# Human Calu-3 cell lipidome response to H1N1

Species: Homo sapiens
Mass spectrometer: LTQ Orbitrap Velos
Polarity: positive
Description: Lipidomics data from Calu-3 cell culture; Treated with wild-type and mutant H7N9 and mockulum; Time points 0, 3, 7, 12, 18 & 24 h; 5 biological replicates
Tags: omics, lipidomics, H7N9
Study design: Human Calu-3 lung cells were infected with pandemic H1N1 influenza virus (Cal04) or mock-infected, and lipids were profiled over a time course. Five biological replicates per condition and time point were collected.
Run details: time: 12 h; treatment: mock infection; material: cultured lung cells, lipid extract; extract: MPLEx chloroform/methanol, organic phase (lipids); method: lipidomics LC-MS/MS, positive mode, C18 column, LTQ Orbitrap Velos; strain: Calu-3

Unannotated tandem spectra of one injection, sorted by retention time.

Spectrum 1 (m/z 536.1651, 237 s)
415.0356: 47, 359.0279: 16, 344.9756: 20,
341.0172: 9, 299.0611: 100, 281.0504: 75,
223.0630: 9, 221.0836: 11, 167.0552: 15,
149.0446: 62

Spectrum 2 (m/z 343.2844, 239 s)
326.0727: 33, 325.1790: 98, 311.1736: 21,
299.1557: 23, 285.1280: 21, 255.0240: 35,
243.0834: 42, 240.2409: 80, 231.1147: 100,
118.9684: 36

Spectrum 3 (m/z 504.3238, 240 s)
496.0583: 6, 487.2749: 100, 486.1409: 12,
473.7482: 3, 459.8754: 3, 444.1241: 3,
420.0157: 4, 419.0548: 4, 406.2102: 3,
244.1559: 2

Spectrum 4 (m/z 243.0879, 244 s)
226.1177: 38, 225.1749: 100, 215.0799: 10,
211.1651: 35, 208.2088: 11, 206.9958: 11,
199.1527: 11, 197.9929: 13, 183.0934: 9,
155.0707: 8

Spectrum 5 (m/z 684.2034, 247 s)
429.0877: 40, 359.0281: 100, 355.0698: 65,
341.0173: 65, 299.0609: 18, 285.0105: 23,
281.0501: 16, 225.0429: 33, 221.0841: 40,
149.0444: 35

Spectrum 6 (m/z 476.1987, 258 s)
459.1617: 100, 457.9610: 14, 443.1796: 5,
415.9957: 4, 413.9755: 4, 412.9252: 3,
391.0227: 4, 369.0794: 15, 295.1525: 3,
221.1018: 3

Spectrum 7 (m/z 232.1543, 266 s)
215.0793: 6, 214.1743: 12, 197.0608: 3,
187.9450: 2, 174.1432: 2, 170.9953: 2,
170.1515: 33, 147.9792: 2, 106.9962: 100,
89.0878: 6

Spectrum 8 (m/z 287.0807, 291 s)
270.2234: 5, 269.2644: 29, 259.1025: 3,
255.1661: 6, 243.1550: 5, 231.0009: 2,
227.0189: 6, 193.0410: 4, 187.1984: 2,
177.0320: 100

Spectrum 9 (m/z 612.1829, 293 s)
595.2205: 14, 594.1613: 12, 579.1973: 17,
373.1041: 7, 371.2206: 6, 357.0796: 100,
356.0864: 34, 355.0885: 62, 283.0663: 6,
281.0577: 6

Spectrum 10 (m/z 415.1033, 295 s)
406.8405: 17, 405.9926: 33, 398.2105: 27,
397.3268: 100, 387.3084: 17, 357.1511: 30,
355.0440: 38, 329.9849: 19, 327.1137: 41,
256.2146: 14

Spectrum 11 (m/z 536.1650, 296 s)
415.0358: 44, 359.0274: 14, 344.9758: 20,
341.0175: 10, 299.0612: 100, 281.0505: 73,
223.0632: 11, 221.0843: 11, 167.0551: 14,
149.0446: 56

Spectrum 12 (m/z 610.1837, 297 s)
418.9939: 8, 415.0357: 10, 400.9836: 10,
355.0694: 100, 299.0613: 20, 285.0092: 27,
281.0510: 13, 239.0944: 14, 221.0839: 27,
149.0445: 18

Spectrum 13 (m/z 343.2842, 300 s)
326.2366: 23, 325.1912: 50, 283.0830: 16,
270.2200: 14, 243.0891: 68, 240.2206: 78,
231.0952: 100, 213.2415: 14, 163.1237: 12,
118.9809: 19

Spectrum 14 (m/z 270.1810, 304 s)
253.1027: 15, 252.0575: 11, 238.0710: 3,
235.1095: 1, 234.1645: 2, 210.1706: 3,
206.9668: 2, 200.0211: 100, 188.0806: 37,
185.0105: 2

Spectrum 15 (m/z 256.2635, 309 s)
239.2051: 15, 238.2584: 15, 224.1818: 2,
220.1955: 2, 210.1690: 2, 197.0424: 2,
196.1668: 1, 186.0776: 1, 159.0592: 100,
131.0912: 6

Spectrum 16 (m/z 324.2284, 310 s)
306.1629: 9, 282.1676: 5, 280.2052: 7,
265.1606: 4, 264.0840: 6, 256.1781: 17,
254.0858: 100, 212.1361: 73, 210.2021: 17,
186.0959: 6

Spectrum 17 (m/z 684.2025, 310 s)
359.0280: 100, 355.0697: 31, 341.0168: 65,
299.0607: 18, 285.0087: 49, 281.0509: 13,
239.0935: 22, 225.0421: 40, 221.0838: 50,
149.0446: 57

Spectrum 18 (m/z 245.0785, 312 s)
245.0783: 100, 227.1406: 4, 217.0407: 15,
201.0469: 3, 128.9534: 24, 111.0440: 4

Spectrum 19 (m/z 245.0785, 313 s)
227.2290: 100, 217.0689: 27, 213.1325: 24,
204.1758: 17, 203.0250: 18, 201.1313: 17,
185.1551: 58, 171.1347: 39, 149.1819: 18,
145.0835: 24

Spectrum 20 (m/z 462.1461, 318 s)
453.3518: 15, 445.1207: 100, 444.2336: 20,
443.2813: 4, 417.7698: 7, 403.9766: 6,
401.9329: 12, 386.1622: 8, 377.0073: 8,
346.0408: 5

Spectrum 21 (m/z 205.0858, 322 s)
188.0872: 56, 187.0846: 45, 163.8914: 12,
163.0202: 8, 161.0410: 10, 149.0233: 27,
147.0434: 13, 146.1407: 7, 140.9967: 7,
132.9872: 100

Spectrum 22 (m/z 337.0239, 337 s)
320.2104: 11, 319.0915: 100, 309.3311: 6,
301.1720: 6, 295.2373: 5, 293.1128: 4,
291.2415: 13, 279.0146: 5, 277.1189: 13,
255.0027: 4

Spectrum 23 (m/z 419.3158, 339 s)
410.2389: 3, 402.1402: 10, 401.1469: 16,
359.0488: 9, 334.0415: 4, 297.1610: 5,
293.1313: 40, 275.0723: 100, 149.0468: 14,
127.0806: 44

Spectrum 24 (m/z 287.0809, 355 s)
270.2237: 6, 269.1383: 24, 245.1416: 3,
241.1052: 3, 227.0807: 5, 225.0698: 5,
217.2052: 21, 185.1882: 3, 177.0121: 100,
159.1660: 5

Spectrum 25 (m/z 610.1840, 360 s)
418.9949: 6, 415.0374: 9, 400.9833: 10,
355.0695: 100, 299.0612: 19, 285.0092: 28,
281.0504: 15, 239.0944: 14, 221.0838: 29,
149.0446: 15

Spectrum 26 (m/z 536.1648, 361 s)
415.0358: 47, 359.0272: 17, 344.9756: 23,
341.0173: 11, 299.0613: 100, 281.0506: 79,
223.0632: 12, 221.0839: 14, 167.0551: 16,
149.0447: 59

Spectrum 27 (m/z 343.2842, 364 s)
325.0512: 70, 301.1097: 13, 299.1916: 14,
285.0585: 11, 283.0668: 17, 275.1313: 20,
243.0999: 100, 240.2666: 57, 231.1711: 90,
119.0584: 36

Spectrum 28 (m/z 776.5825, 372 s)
758.4716: 24, 732.6271: 13, 713.4084: 8,
700.6548: 8, 691.3000: 15, 655.3706: 9,
642.4832: 12, 620.0281: 10, 591.6550: 100,
570.3353: 9

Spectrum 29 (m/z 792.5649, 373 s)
775.2842: 34, 773.8970: 21, 761.5742: 14,
753.9619: 21, 717.9818: 14, 707.9584: 19,
705.5979: 78, 694.5482: 15, 607.7327: 100,
605.7616: 40

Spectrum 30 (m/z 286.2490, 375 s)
269.9897: 6, 269.1714: 100, 268.1583: 59,
244.2309: 7, 230.1299: 7, 228.2588: 8,
226.1140: 18, 197.1617: 8, 176.0356: 8,
135.1680: 6

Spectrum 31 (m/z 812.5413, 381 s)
794.2900: 9, 768.2666: 5, 725.6376: 100,
714.6990: 55, 645.5527: 4, 627.6107: 83,
605.5930: 95, 454.2057: 6, 356.2194: 6,
207.9292: 92

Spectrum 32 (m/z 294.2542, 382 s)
277.1928: 22, 276.2506: 35, 259.2496: 3,
250.0468: 4, 225.0891: 7, 224.1693: 100,
221.0933: 3, 195.1267: 15, 154.1809: 8,
142.1229: 7

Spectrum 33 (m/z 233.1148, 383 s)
233.1138: 100, 215.1798: 3, 215.1418: 5,
215.1064: 4, 205.1006: 11, 191.1434: 3,
175.1106: 3, 173.1337: 3, 163.0743: 3,
121.1014: 4

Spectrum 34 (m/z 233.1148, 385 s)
216.1612: 22, 215.1320: 100, 190.9977: 14,
189.0428: 10, 187.1320: 16, 173.1257: 23,
171.0691: 24, 161.0756: 13, 137.1318: 17,
107.0829: 10

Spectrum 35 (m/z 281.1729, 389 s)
264.0733: 13, 263.1468: 100, 253.1756: 10,
249.2009: 5, 245.1831: 23, 239.1243: 10,
237.0568: 7, 235.1189: 13, 223.1225: 18,
221.1605: 5

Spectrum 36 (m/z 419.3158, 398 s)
402.3088: 26, 401.2572: 18, 361.0114: 7,
358.9139: 4, 297.2576: 3, 293.1333: 33,
289.1872: 3, 275.0810: 100, 149.0272: 10,
85.0614: 8

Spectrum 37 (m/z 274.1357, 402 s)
257.1024: 100, 256.1866: 49, 239.1960: 20,
232.0266: 7, 214.0780: 24, 213.1044: 11,
196.2433: 9, 189.0456: 7, 162.1892: 8,
145.0999: 9

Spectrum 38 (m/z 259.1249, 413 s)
242.1973: 18, 241.1914: 27, 231.1812: 11,
227.2411: 100, 223.1789: 5, 215.1548: 4,
203.0876: 26, 199.1443: 3, 185.1461: 4,
147.0519: 9

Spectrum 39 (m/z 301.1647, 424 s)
284.1522: 24, 283.1490: 100, 269.1953: 16,
259.2097: 15, 257.0019: 15, 245.2439: 15,
242.0380: 14, 241.1551: 30, 227.2335: 16,
190.9846: 24

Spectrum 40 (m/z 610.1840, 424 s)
418.9949: 6, 415.0364: 8, 400.9836: 10,
355.0693: 100, 299.0610: 17, 285.0089: 27,
281.0508: 15, 239.0942: 15, 221.0838: 31,
149.0445: 17

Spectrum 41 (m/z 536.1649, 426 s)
415.0356: 18, 359.0278: 15, 344.9756: 34,
299.0610: 100, 281.0504: 74, 225.0430: 10,
223.0634: 9, 221.0836: 15, 167.0549: 17,
149.0445: 71

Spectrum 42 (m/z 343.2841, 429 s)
325.1244: 100, 299.0313: 19, 285.0081: 15,
283.0341: 58, 269.0999: 15, 243.0883: 54,
240.1899: 53, 231.0352: 54, 223.0890: 14,
119.0112: 23

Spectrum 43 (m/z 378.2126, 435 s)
369.2391: 19, 361.1157: 94, 360.2098: 100,
334.9360: 21, 334.0493: 25, 319.0378: 18,
318.0499: 47, 292.9811: 23, 113.0417: 41,
111.1004: 19

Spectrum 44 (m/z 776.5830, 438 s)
758.5413: 48, 748.0936: 9, 741.4398: 12,
736.4418: 12, 733.4452: 9, 732.5154: 15,
691.4086: 14, 674.6073: 10, 647.2227: 38,
591.6409: 100

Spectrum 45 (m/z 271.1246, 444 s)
254.2571: 27, 253.1533: 100, 235.2665: 16,
229.0683: 17, 213.1642: 11, 212.1278: 14,
188.9436: 12, 185.1523: 19, 169.2051: 10,
161.1036: 10

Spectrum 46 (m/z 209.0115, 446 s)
192.9726: 6, 191.1221: 100, 181.2303: 9,
173.0427: 6, 165.1036: 8, 163.1286: 13,
153.1278: 7, 151.0740: 11, 149.0511: 12,
135.1065: 8

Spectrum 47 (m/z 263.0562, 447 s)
245.2130: 100, 235.2306: 11, 221.1094: 5,
217.2210: 6, 205.1347: 8, 203.2155: 8,
193.0860: 6, 149.1807: 7, 123.1211: 5,
105.1073: 6

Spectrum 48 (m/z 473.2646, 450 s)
465.0154: 59, 456.1206: 78, 455.0715: 100,
441.1953: 26, 437.0322: 43, 417.2957: 52,
415.1176: 63, 413.0331: 60, 387.9977: 44,
374.2317: 42

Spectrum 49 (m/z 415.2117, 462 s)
398.3138: 4, 397.2948: 28, 355.1104: 7,
329.8638: 4, 295.1257: 32, 279.0786: 11,
277.1676: 10, 133.0515: 4, 126.9684: 7,
119.0401: 100

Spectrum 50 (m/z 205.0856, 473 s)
202.1397: 26, 188.1089: 25, 187.1715: 71,
163.9858: 58, 163.1725: 53, 149.0847: 100,
147.1034: 55, 145.1515: 24, 135.1256: 46,
109.1318: 37

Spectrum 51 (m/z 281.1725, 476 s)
263.2798: 100, 249.2260: 5, 245.2090: 25,
235.2157: 8, 223.1559: 6, 221.1334: 8,
207.1425: 7, 169.1713: 8, 161.0804: 7,
135.1409: 7

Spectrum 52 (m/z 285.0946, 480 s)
268.0435: 31, 267.0889: 100, 242.9164: 31,
240.2498: 19, 239.2304: 88, 229.2556: 33,
225.1337: 23, 211.1771: 27, 185.0396: 19,
167.0727: 18

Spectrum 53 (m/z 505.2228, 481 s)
496.7454: 58, 489.2112: 34, 488.3878: 100,
487.4260: 71, 486.7271: 39, 460.9610: 26,
447.0470: 21, 446.2970: 19, 445.2167: 33,
299.0812: 16

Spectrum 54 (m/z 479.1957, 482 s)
462.0851: 3, 461.1805: 4, 449.1549: 13,
447.2218: 4, 424.1270: 3, 423.1289: 100,
419.1067: 2, 393.1778: 2, 369.1739: 17,
313.1701: 2

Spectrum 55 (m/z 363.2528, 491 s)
346.1298: 10, 345.1635: 21, 327.3990: 6,
305.0715: 3, 302.9965: 5, 278.1098: 3,
265.0705: 19, 246.9994: 100, 149.0109: 22,
99.0849: 30

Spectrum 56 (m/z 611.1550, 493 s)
594.2788: 2, 593.2703: 2, 578.1591: 4,
555.7745: 4, 555.0900: 100, 423.1079: 2,
372.0996: 2, 356.0576: 33, 355.0693: 20,
282.0849: 2

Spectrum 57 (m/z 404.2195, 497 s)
395.8276: 32, 387.2309: 100, 386.2803: 72,
383.2942: 19, 369.2835: 29, 359.8259: 52,
346.1778: 26, 345.1599: 33, 344.0707: 21,
283.3420: 27

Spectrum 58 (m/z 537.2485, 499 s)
416.0366: 62, 403.1466: 23, 345.9763: 23,
300.0620: 100, 299.0610: 87, 282.0509: 63,
281.0507: 67, 167.0552: 19, 149.0447: 79,
147.0804: 54

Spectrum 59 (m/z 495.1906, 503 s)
486.8683: 2, 477.1012: 3, 463.3374: 2,
439.1718: 100, 410.3307: 2, 385.2062: 3,
383.0956: 2, 369.2108: 16, 313.1294: 3,
211.0903: 2

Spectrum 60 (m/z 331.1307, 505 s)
313.2019: 42, 295.1267: 8, 285.2043: 9,
275.0227: 100, 271.3075: 29, 254.9783: 20,
253.0349: 63, 231.0758: 51, 203.0709: 10,
175.0388: 67
